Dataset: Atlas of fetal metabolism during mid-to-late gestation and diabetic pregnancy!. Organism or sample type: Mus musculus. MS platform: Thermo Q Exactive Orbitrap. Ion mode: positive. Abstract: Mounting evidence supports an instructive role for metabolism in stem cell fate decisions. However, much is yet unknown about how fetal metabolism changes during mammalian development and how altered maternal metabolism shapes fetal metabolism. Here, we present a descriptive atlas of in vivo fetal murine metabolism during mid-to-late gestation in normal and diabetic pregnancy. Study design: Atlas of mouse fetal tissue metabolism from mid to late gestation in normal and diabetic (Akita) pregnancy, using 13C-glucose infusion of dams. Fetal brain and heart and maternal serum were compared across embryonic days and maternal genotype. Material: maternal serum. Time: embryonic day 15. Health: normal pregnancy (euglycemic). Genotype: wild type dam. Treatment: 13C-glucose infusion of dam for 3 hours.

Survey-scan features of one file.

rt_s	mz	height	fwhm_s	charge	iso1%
11	167.154	2.7e4	31	-	-
21	212.064	2.5e4	20	-	-
25	212.127	5.1e4	24	-	-
35	433.040	5.1e3	61	-	-
35	81.017	4.9e3	44	-	-
38	157.169	5.3e4	54	1	10
38	262.123	6.1e3	51	-	-
38	209.128	5.4e3	58	-	-
38	131.106	4.9e3	20	-	-
38	255.231	4.7e3	65	-	-
41	212.173	3.0e4	21	-	-
41	382.039	5.1e3	41	-	-
41	129.091	4.6e3	34	-	-
45	188.091	6.1e3	61	-	-
45	288.143	5.6e3	37	-	-
45	231.050	4.2e3	14	-	-
45	241.144	4.1e3	34	-	-
52	212.074	1.4e4	31	-	-
52	299.257	4.8e3	31	-	-
52	422.182	4.7e3	31	-	-
52	205.143	4.0e3	24	-	-
55	228.006	5.4e3	65	-	-
55	255.068	4.7e3	41	-	-
59	212.119	7.4e3	41	-	-
59	155.081	4.0e3	27	-	-
62	424.184	4.7e3	51	-	-
62	104.074	4.6e3	34	-	-
62	110.071	4.2e3	27	-	-
65	212.058	4.0e4	37	-	-
65	212.054	1.2e4	41	-	-
65	239.148	6.7e3	21	-	-
65	335.156	6.5e3	58	-	-
65	271.226	5.6e3	24	-	-
65	201.184	4.4e3	13	-	-
65	127.075	4.4e3	31	-	-
69	212.127	6.2e4	44	-	-
69	104.083	8.7e3	34	-	-
69	171.120	6.9e3	58	-	-
69	234.115	5.6e3	34	-	-
69	405.221	5.6e3	48	-	-
69	278.083	5.1e3	24	-	-
69	327.077	5.0e3	17	-	-
69	236.080	4.8e3	34	-	-
72	202.068	1.3e4	37	-	-
72	268.153	5.2e3	24	-	-
72	226.097	4.5e3	24	-	-
76	315.157	8.4e4	61	-	-
76	277.094	1.2e4	68	-	-
79	212.013	4.9e4	13	-	-
85	328.198	4.8e5	12	-	-
85	359.481	3.9e5	12	-	-
85	309.523	3.7e5	14	-	-
85	412.304	3.1e5	12	-	-
85	288.938	2.2e5	12	-	-
88	288.687	4.4e5	12	-	-
88	576.367	3.9e5	14	-	-
88	463.782	3.4e5	11	-	-
91	322.193	3.9e5	33	-	-
91	84.396	3.8e5	19	-	-
91	87.063	3.8e5	14	-	-
91	90.066	3.7e5	14	-	-
91	491.794	3.6e5	23	-	-
91	435.393	3.2e5	30	-	-
91	422.288	3.0e5	14	-	-
91	89.841	3.0e5	11	-	-
91	92.844	2.8e5	11	-	-
91	85.172	2.8e5	13	-	-
93	352.320	4.8e5	16	-	-
93	617.596	4.8e5	16	-	-
93	253.227	4.1e5	11	-	-
93	383.763	3.9e5	25	-	-
93	91.286	3.5e5	25	-	-
93	323.305	3.1e5	24	-	-
93	621.307	2.9e5	14	-	-
93	394.352	2.8e5	28	-	-
93	458.346	2.8e5	13	-	-
93	149.132	2.3e5	33	-	-
93	452.393	2.2e5	16	-	-
96	72.044	4.8e5	27	-	-
96	71.085	4.7e5	30	-	-
96	474.231	4.6e5	14	-	-
96	438.377	4.4e5	25	-	-
96	341.315	3.7e5	24	-	-
96	444.330	3.7e5	19	-	-
96	281.216	3.6e5	30	-	-
96	609.519	3.2e5	14	-	-
96	140.382	2.7e5	14	-	-
99	308.294	4.8e5	14	-	-
99	564.703	4.8e5	19	-	-
99	303.215	4.5e5	16	-	-
99	579.544	4.3e5	14	-	-
99	325.320	4.1e5	56	-	-
99	300.289	4.0e5	19	-	-
99	890.495	4.0e5	14	-	-
99	226.216	3.5e5	22	-	-
99	305.257	3.5e5	19	-	-
99	331.247	3.4e5	11	-	-
99	424.361	2.8e5	19	-	-
99	71.084	2.8e5	16	-	-
99	163.148	2.0e5	16	-	-
